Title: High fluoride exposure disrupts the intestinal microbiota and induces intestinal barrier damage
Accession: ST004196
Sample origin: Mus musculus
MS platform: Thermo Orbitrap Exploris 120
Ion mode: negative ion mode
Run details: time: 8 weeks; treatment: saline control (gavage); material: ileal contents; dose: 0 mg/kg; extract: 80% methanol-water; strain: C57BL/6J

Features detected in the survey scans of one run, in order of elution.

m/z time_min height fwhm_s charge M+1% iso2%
230.0527 6.82 1.4e6 3 - - -
411.3833 6.82 1.4e6 3 - - -
614.5350 6.82 1.1e6 3 1 55 -
337.2048 6.82 1.1e6 2 - - -
714.5060 6.82 9.8e5 3 - - -
483.2757 6.82 9.7e5 4 - - -
497.2924 6.82 8.8e5 5 1 34 -
521.4932 6.82 8.3e5 3 - - -
446.3279 6.82 7.6e5 1 - - -
554.4781 6.82 7.0e5 3 1 41 -
729.6418 6.82 6.2e5 4 - - -
486.2851 6.82 5.8e5 2 - - -
698.5925 6.82 5.8e5 3 - - -
477.3032 6.82 5.7e5 4 - - -
100.9060 6.82 5.4e5 2 - - -
740.5219 6.82 5.4e5 4 - - -
433.2356 6.82 5.0e5 3 - - -
283.2638 6.82 4.5e5 3 - - -
392.3158 6.82 4.5e5 3 - - -
573.4517 6.82 3.2e6 4 - - -
194.9054 6.82 2.7e6 3 - - -
217.8535 6.82 2.5e6 2 - - -
588.4658 6.82 2.3e6 3 1 35 -
642.3947 6.82 1.9e6 3 1 49 -
467.4099 6.82 1.8e6 3 1 32 -
654.5090 6.82 1.7e6 5 1 49 -
375.1837 6.82 1.6e6 3 1 22 24
473.2818 6.82 1.6e6 6 1 39 -
413.3626 6.82 1.6e6 3 1 30 -
591.4621 6.82 1.4e6 5 1 42 -
846.6660 6.82 1.4e6 8 - - -
355.3209 6.82 1.3e6 3 1 23 -
84.9385 6.82 1.3e6 6 - - -
187.0469 6.82 1.3e6 4 - - -
619.4207 6.82 1.2e6 7 - - -
214.8589 6.82 1.2e6 2 - - -
335.1891 6.82 1.2e6 4 - - -
468.3029 6.82 1.1e6 2 - - -
655.1970 6.82 1.1e6 4 1 51 -
602.4807 6.82 1.0e6 3 - - -
463.2880 6.82 1.0e6 2 - - -
459.2777 6.82 1.0e6 3 1 42 -
479.0826 6.82 1.0e6 2 - - -
539.1441 6.82 9.3e5 2 - - -
325.2380 6.82 9.3e5 2 - - -
426.3001 6.82 9.1e5 3 1 27 -
400.1285 6.82 9.1e5 4 - - -
557.4566 6.82 9.0e5 4 - - -
481.2568 6.82 9.0e5 3 - - -
507.3122 6.82 8.1e5 4 - - -
453.2297 6.82 7.3e5 3 - - -
311.2011 6.82 7.1e5 2 - - -
876.6767 6.82 7.1e5 7 - - -
569.4778 6.82 6.5e5 4 1 48 -
672.5766 6.82 6.3e5 3 - - -
656.5230 6.82 6.3e5 4 - - -
303.2324 6.82 6.2e5 3 - - -
710.6292 6.82 5.6e5 3 - - -
94.7903 6.82 5.3e5 2 - - -
557.2987 6.82 5.2e5 5 - - -
717.5246 6.82 5.0e5 5 1 53 -
393.3005 6.82 4.6e5 1 - - -
636.4288 6.82 4.5e5 4 - - -
297.1524 6.83 2.5e6 3 1 23 -
507.2721 6.83 2.4e6 4 1 35 -
715.5137 6.83 2.3e6 6 - - -
648.5198 6.83 2.3e6 3 1 49 -
402.2312 6.83 2.2e6 3 - - -
631.5137 6.83 2.0e6 3 - - -
293.1786 6.83 2.0e6 3 1 14 -
466.1655 6.83 1.7e6 3 1 41 -
427.3782 6.83 1.7e6 3 1 33 -
726.6238 6.83 1.7e6 3 1 48 -
865.5012 6.83 1.5e6 5 1 61 -
628.5511 6.83 1.5e6 4 1 38 -
452.2768 6.83 1.4e6 3 - - -
102.9376 6.83 1.4e6 9 - - -
267.1432 6.83 1.1e6 4 - - -
187.9415 6.83 9.3e5 3 - - -
218.8519 6.83 8.7e5 3 - - -
453.2839 6.83 8.5e5 4 1 40 -
576.2022 6.83 7.1e5 4 - - -
738.5057 6.83 6.7e5 4 - - -
490.3564 6.83 6.2e5 4 - - -
588.4309 6.83 6.0e5 3 - - -
432.2780 6.83 5.8e5 3 - - -
646.4263 6.83 5.6e5 3 - - -
480.0846 6.83 5.5e5 2 - - -
386.1927 6.83 4.9e5 4 - - -
684.6130 6.83 4.9e5 3 - - -
724.6084 6.83 4.7e5 3 - - -
522.4966 6.83 4.6e5 2 - - -
888.6760 6.83 1.9e6 6 1 62 -
165.0190 6.83 1.9e6 5 - - -
381.3367 6.83 1.0e6 2 - - -
817.5009 6.83 9.5e5 4 1 59 -
112.9548 6.83 8.9e5 3 - - -
144.0412 6.83 6.2e5 3 - - -
558.4603 6.83 5.7e5 4 - - -
425.3623 6.83 5.6e5 3 - - -
